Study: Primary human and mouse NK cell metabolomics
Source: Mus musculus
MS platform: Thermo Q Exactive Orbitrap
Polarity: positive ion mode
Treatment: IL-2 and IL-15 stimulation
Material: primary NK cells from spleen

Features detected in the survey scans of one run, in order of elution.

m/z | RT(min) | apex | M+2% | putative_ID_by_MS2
348.202 | 1.93 | 2.0e4 | - |
772.585 | 1.93 | 2.0e4 | - |
87.399 | 1.93 | 1.9e4 | - |
621.630 | 1.93 | 1.8e4 | - |
512.416 | 1.93 | 1.8e4 | - |
772.621 | 1.93 | 1.8e4 | - |
744.589 | 1.93 | 1.8e4 | - |
242.175 | 1.93 | 1.7e4 | - |
133.101 | 1.93 | 1.7e4 | - |
368.389 | 1.93 | 1.7e4 | - |
610.185 | 1.93 | 1.7e4 | - |
778.574 | 1.93 | 1.6e4 | - |
326.306 | 1.93 | 1.6e4 | - |
404.207 | 1.97 | 2.8e5 | - |
236.113 | 1.97 | 1.2e5 | - |
387.180 | 1.97 | 1.1e5 | - |
205.144 | 1.97 | 1.0e5 | - |
810.601 | 1.97 | 8.9e4 | - |
243.183 | 1.97 | 7.7e4 | - |
734.569 | 1.97 | 6.9e4 | - |
432.238 | 1.97 | 6.5e4 | - |
256.264 | 1.97 | 6.2e4 | - |
222.170 | 1.97 | 5.8e4 | - |
256.227 | 1.97 | 4.0e4 | - |
91.131 | 1.97 | 3.9e4 | - |
814.632 | 1.97 | 3.4e4 | - |
703.575 | 1.97 | 3.3e4 | - |
832.586 | 1.97 | 3.0e4 | - |
191.180 | 1.97 | 2.8e4 | - |
278.248 | 1.97 | 2.7e4 | - |
258.206 | 1.97 | 2.7e4 | - |
730.539 | 1.97 | 2.6e4 | - |
370.405 | 1.97 | 2.2e4 | - |
135.117 | 1.97 | 2.2e4 | - |
383.218 | 1.97 | 2.1e4 | - |
372.348 | 1.97 | 2.1e4 | - |
718.574 | 1.97 | 2.0e4 | - |
316.212 | 1.97 | 1.9e4 | - |
255.207 | 2.00 | 2.8e5 | - | C14H27N2O2+
314.342 | 2.00 | 1.3e5 | - |
195.102 | 2.00 | 9.0e4 | - |
331.205 | 2.00 | 5.9e4 | - |
191.164 | 2.00 | 4.8e4 | - |
158.154 | 2.00 | 4.1e4 | - |
167.070 | 2.00 | 4.1e4 | - |
209.190 | 2.00 | 2.8e4 | - |
235.133 | 2.00 | 2.4e4 | - |
181.122 | 2.00 | 2.2e4 | - |
221.154 | 2.00 | 2.1e4 | - |
747.609 | 2.00 | 2.1e4 | - |
123.081 | 2.00 | 2.1e4 | - |
195.138 | 2.00 | 2.0e4 | - |
208.191 | 2.00 | 1.9e4 | - |
200.201 | 2.00 | 1.8e4 | - |
163.076 | 2.00 | 1.6e4 | - |
251.128 | 2.03 | 9.3e4 | - | C14H19O4+
207.159 | 2.03 | 8.3e4 | - |
192.138 | 2.03 | 4.1e4 | - |
233.117 | 2.03 | 4.0e4 | - |
214.180 | 2.03 | 3.9e4 | - |
224.186 | 2.03 | 3.5e4 | - |
286.311 | 2.03 | 3.5e4 | - |
179.107 | 2.03 | 3.2e4 | - |
241.191 | 2.03 | 2.9e4 | - |
149.060 | 2.03 | 2.1e4 | - |
205.123 | 2.03 | 2.1e4 | - |
522.356 | 2.03 | 1.6e4 | - |
163.133 | 2.08 | 8.0e5 | - |
180.160 | 2.08 | 2.9e5 | - |
171.149 | 2.08 | 2.8e5 | - |
524.372 | 2.08 | 6.0e4 | - |
107.071 | 2.08 | 5.9e4 | - |
292.240 | 2.08 | 3.7e4 | - |
225.196 | 2.08 | 3.3e4 | - |
201.128 | 2.08 | 2.9e4 | - |
400.342 | 2.08 | 2.4e4 | - |
232.191 | 2.08 | 2.2e4 | - |
183.138 | 2.08 | 1.9e4 | - |
398.239 | 2.08 | 1.7e4 | - |
258.279 | 2.11 | 3.4e5 | - |
496.340 | 2.11 | 6.4e4 | - |
216.196 | 2.11 | 4.8e4 | - |
257.222 | 2.11 | 3.5e4 | - |
169.086 | 2.11 | 2.9e4 | - |
328.233 | 2.11 | 2.1e4 | - |
272.258 | 2.11 | 1.9e4 | - |
329.316 | 2.11 | 1.9e4 | - |
336.202 | 2.11 | 1.6e4 | - |
230.248 | 2.15 | 1.5e6 | 1 |
244.191 | 2.15 | 7.4e5 | - | C13H26NO3+
226.180 | 2.15 | 4.3e5 | - |
264.209 | 2.15 | 5.5e4 | - |
149.117 | 2.15 | 5.3e4 | - |
301.285 | 2.15 | 4.4e4 | - |
388.254 | 2.15 | 2.9e4 | - |
166.144 | 2.15 | 2.7e4 | - |
199.144 | 2.15 | 2.6e4 | - |
183.102 | 2.15 | 2.5e4 | - |
371.326 | 2.15 | 1.9e4 | - |
266.206 | 2.15 | 1.8e4 | - |
